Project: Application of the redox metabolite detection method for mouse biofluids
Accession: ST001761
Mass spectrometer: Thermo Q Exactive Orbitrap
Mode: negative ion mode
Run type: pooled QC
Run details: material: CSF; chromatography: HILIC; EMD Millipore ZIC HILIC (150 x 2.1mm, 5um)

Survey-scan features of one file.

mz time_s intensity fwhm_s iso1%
177.029 904 5.9e4 12 -
332.063 904 5.3e4 3 -
260.992 904 4.4e4 3 -
134.047 904 3.4e4 15 -
308.981 904 3.3e4 3 -
212.002 904 2.8e4 77 -
120.972 905 4.9e4 72 -
93.019 905 2.9e4 8 -
173.082 905 2.9e4 11 -
135.030 910 4.2e5 14 -
277.995 910 4.0e5 3 18
176.028 910 3.2e5 12 -
332.063 910 2.9e5 4 13
275.979 910 2.0e5 3 -
362.994 910 1.9e5 6 7
275.013 910 1.8e5 5 -
303.975 910 1.8e5 4 -
416.947 910 1.5e5 11 24
261.980 910 1.5e5 3 -
398.956 910 1.3e5 3 -
273.976 910 1.2e5 3 -
570.998 910 1.1e5 9 -
185.969 910 1.0e5 4 -
301.011 910 9.5e4 2 -
237.124 910 7.8e4 294 -
278.983 910 6.9e4 2 -
365.975 910 6.9e4 5 -
238.889 910 6.6e4 5 -
220.936 910 6.5e4 6 -
531.943 910 6.0e4 3 -
317.052 910 5.9e4 2 -
184.961 910 5.8e4 12 -
228.012 910 5.5e4 5 -
321.001 910 5.5e4 3 -
209.030 910 5.1e4 11 -
176.942 910 4.7e4 8 -
274.000 910 4.4e4 3 -
116.960 910 4.2e4 272 -
194.906 910 4.1e4 12 -
149.097 910 3.8e4 47 -
302.052 910 3.7e4 3 -
123.056 910 3.3e4 35 -
144.976 910 3.2e4 11 -
178.095 910 3.2e4 63 -
356.008 910 3.2e4 3 -
223.134 910 3.1e4 6 -
165.997 910 3.0e4 38 -
345.001 910 3.0e4 3 -
586.993 910 2.8e4 3 -
89.024 911 3.7e5 18 -
181.992 911 5.6e4 9 -
389.476 911 3.7e4 4 -
112.040 911 2.9e4 39 -
472.942 911 2.8e4 4 -
127.040 911 2.7e4 17 -
115.076 913 3.2e5 32 -
154.960 913 5.5e4 119 -
376.861 913 4.7e4 6 -
141.092 913 3.7e4 91 -
179.056 913 3.5e4 29 -
90.971 914 2.5e5 77 -
151.040 914 1.4e5 97 15
135.030 916 3.7e5 20 -
258.985 916 3.4e5 3 -
275.979 916 6.7e4 3 -
261.980 916 6.3e4 3 -
398.957 916 6.3e4 4 -
220.147 916 4.0e4 14 -
170.010 916 3.9e4 9 -
301.011 916 3.9e4 3 -
343.968 916 3.7e4 6 -
278.999 916 3.7e4 3 -
323.981 916 3.1e4 3 -
169.087 917 3.9e4 20 -
350.871 917 3.1e4 5 -
154.087 917 2.7e4 8 -
116.035 919 3.7e4 247 -
224.083 919 3.7e4 9 -
121.029 920 2.8e5 21 -
293.176 920 1.2e5 461 -
200.174 920 3.4e4 39 -
176.942 920 2.8e4 8 -
141.002 923 5.2e4 26 -
294.179 923 3.1e4 6 -
155.071 923 2.9e4 45 -
111.020 923 2.9e4 126 -
115.076 925 3.0e5 15 -
259.977 925 1.1e5 3 11
277.996 925 7.1e4 3 -
96.977 925 6.9e4 30 -
185.082 925 3.8e4 256 -
100.986 928 2.0e5 166 -
363.977 929 4.0e4 15 -
137.024 929 3.2e4 87 -
134.047 929 3.0e4 20 -
169.123 929 2.9e4 149 -
99.045 931 3.0e4 35 -
185.118 934 2.9e4 63 -
174.955 935 3.6e4 88 -
135.030 938 3.4e5 11 5
